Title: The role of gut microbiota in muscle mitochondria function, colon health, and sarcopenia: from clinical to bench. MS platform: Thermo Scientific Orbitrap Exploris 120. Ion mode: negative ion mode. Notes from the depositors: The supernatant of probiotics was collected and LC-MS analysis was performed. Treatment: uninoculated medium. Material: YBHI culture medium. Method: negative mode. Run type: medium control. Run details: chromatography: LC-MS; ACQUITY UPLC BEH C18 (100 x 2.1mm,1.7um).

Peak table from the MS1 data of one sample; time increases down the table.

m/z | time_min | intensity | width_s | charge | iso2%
263.1 | 3.63 | 6.3e5 | 6 | - | -
329.2 | 3.63 | 6.0e5 | 3 | - | -
775.4 | 3.63 | 6.0e5 | 3 | - | -
384.2 | 3.63 | 4.1e5 | 4 | - | -
869.1 | 3.63 | 3.3e5 | 4 | - | -
546.3 | 3.63 | 2.9e5 | 3 | - | -
869.5 | 3.63 | 2.8e5 | 3 | - | -
868.8 | 3.63 | 2.4e5 | 4 | 1 | -
739.4 | 3.63 | 1.8e5 | 5 | - | -
411.7 | 3.63 | 1.5e5 | 3 | - | -
1082.5 | 3.63 | 1.4e5 | 3 | - | -
112.0 | 3.64 | 2.6e6 | 5 | - | -
305.6 | 3.64 | 1.8e6 | 3 | - | -
348.1 | 3.64 | 1.3e6 | 4 | - | -
306.1 | 3.64 | 6.3e5 | 3 | - | -
209.1 | 3.64 | 3.3e5 | 6 | - | -
773.3 | 3.64 | 2.9e5 | 6 | - | -
258.1 | 3.65 | 2.9e6 | 4 | - | -
375.2 | 3.65 | 2.5e6 | 3 | - | -
289.1 | 3.65 | 2.2e6 | 3 | - | -
295.1 | 3.65 | 6.9e5 | 3 | 1 | -
633.3 | 3.65 | 6.9e5 | 5 | - | -
723.4 | 3.65 | 6.2e5 | 3 | - | -
431.2 | 3.65 | 6.2e5 | 7 | - | -
421.7 | 3.65 | 5.2e5 | 3 | - | -
392.2 | 3.65 | 4.3e5 | 5 | - | -
593.3 | 3.65 | 3.9e5 | 3 | 1 | -
419.2 | 3.65 | 3.1e5 | 3 | - | -
240.1 | 3.65 | 2.6e5 | 4 | - | -
391.1 | 3.65 | 2.5e5 | 5 | - | -
325.1 | 3.65 | 1.6e5 | 11 | - | -
276.1 | 3.66 | 1.9e6 | 3 | - | -
475.2 | 3.66 | 1.6e6 | 3 | 1 | -
217.0 | 3.66 | 1.3e6 | 3 | - | -
399.1 | 3.66 | 9.9e5 | 3 | - | -
129.0 | 3.66 | 9.6e5 | 4 | - | -
486.3 | 3.66 | 9.4e5 | 3 | - | -
722.9 | 3.66 | 8.9e5 | 4 | 1 | -
417.2 | 3.66 | 8.5e5 | 11 | - | -
541.2 | 3.66 | 7.4e5 | 9 | - | -
571.1 | 3.66 | 7.2e5 | 3 | - | -
333.1 | 3.66 | 6.7e5 | 5 | - | -
774.4 | 3.66 | 4.9e5 | 3 | - | -
556.3 | 3.66 | 4.9e5 | 5 | - | -
237.1 | 3.66 | 4.4e5 | 3 | - | -
381.2 | 3.66 | 4.4e5 | 3 | - | -
907.4 | 3.66 | 3.8e5 | 4 | - | -
398.1 | 3.66 | 2.5e5 | 3 | - | -
140.0 | 3.66 | 2.4e5 | 3 | - | -
585.2 | 3.66 | 1.9e5 | 11 | - | -
844.4 | 3.66 | 1.9e5 | 5 | - | -
898.4 | 3.66 | 1.7e5 | 7 | - | -
308.1 | 3.67 | 1.5e6 | 3 | - | -
699.3 | 3.67 | 1.2e6 | 3 | 1 | 11
213.1 | 3.67 | 8.9e5 | 3 | - | -
286.1 | 3.67 | 8.2e5 | 4 | - | -
349.2 | 3.67 | 8.0e5 | 3 | 1 | -
268.1 | 3.67 | 7.6e5 | 3 | - | -
251.1 | 3.67 | 7.4e5 | 3 | - | -
125.0 | 3.67 | 6.4e5 | 4 | - | -
186.0 | 3.67 | 6.4e5 | 5 | - | -
285.1 | 3.67 | 5.9e5 | 3 | - | -
499.2 | 3.67 | 5.7e5 | 3 | - | -
315.2 | 3.67 | 5.4e5 | 4 | - | -
429.2 | 3.67 | 4.3e5 | 5 | - | -
521.2 | 3.67 | 4.2e5 | 5 | 1 | -
95.0 | 3.67 | 3.4e5 | 3 | - | -
205.0 | 3.67 | 3.4e5 | 9 | - | -
225.0 | 3.67 | 2.9e5 | 4 | - | -
528.2 | 3.67 | 2.8e5 | 4 | - | -
390.1 | 3.67 | 2.3e5 | 5 | - | -
536.2 | 3.67 | 2.3e5 | 9 | - | -
578.2 | 3.67 | 2.1e5 | 4 | - | -
1077.1 | 3.67 | 1.7e5 | 4 | - | -
153.0 | 3.67 | 1.6e5 | 6 | - | -
484.2 | 3.68 | 2.4e6 | 3 | 1 | -
550.3 | 3.68 | 2.4e6 | 3 | 1 | -
227.1 | 3.68 | 1.4e6 | 3 | - | -
114.0 | 3.68 | 1.0e6 | 8 | - | -
102.0 | 3.68 | 1.0e6 | 6 | - | -
439.2 | 3.68 | 1.0e6 | 4 | 1 | -
279.1 | 3.68 | 9.8e5 | 3 | - | -
115.0 | 3.68 | 8.8e5 | 3 | - | -
548.1 | 3.68 | 8.4e5 | 5 | - | -
995.5 | 3.68 | 5.9e5 | 4 | 1 | -
201.1 | 3.68 | 5.6e5 | 5 | - | -
582.3 | 3.68 | 5.5e5 | 5 | - | -
465.2 | 3.68 | 5.2e5 | 3 | - | -
498.2 | 3.68 | 5.2e5 | 3 | - | -
447.2 | 3.68 | 4.7e5 | 4 | - | -
497.2 | 3.68 | 4.7e5 | 3 | - | -
73.0 | 3.68 | 4.0e5 | 19 | - | -
281.1 | 3.68 | 4.0e5 | 3 | - | -
211.1 | 3.68 | 3.8e5 | 3 | - | -
382.2 | 3.68 | 3.3e5 | 5 | - | -
72.0 | 3.68 | 2.8e5 | 3 | - | -
491.2 | 3.68 | 2.8e5 | 4 | - | -
497.7 | 3.68 | 2.6e5 | 4 | - | -
479.2 | 3.68 | 2.5e5 | 5 | - | -
349.7 | 3.68 | 2.5e5 | 5 | - | -
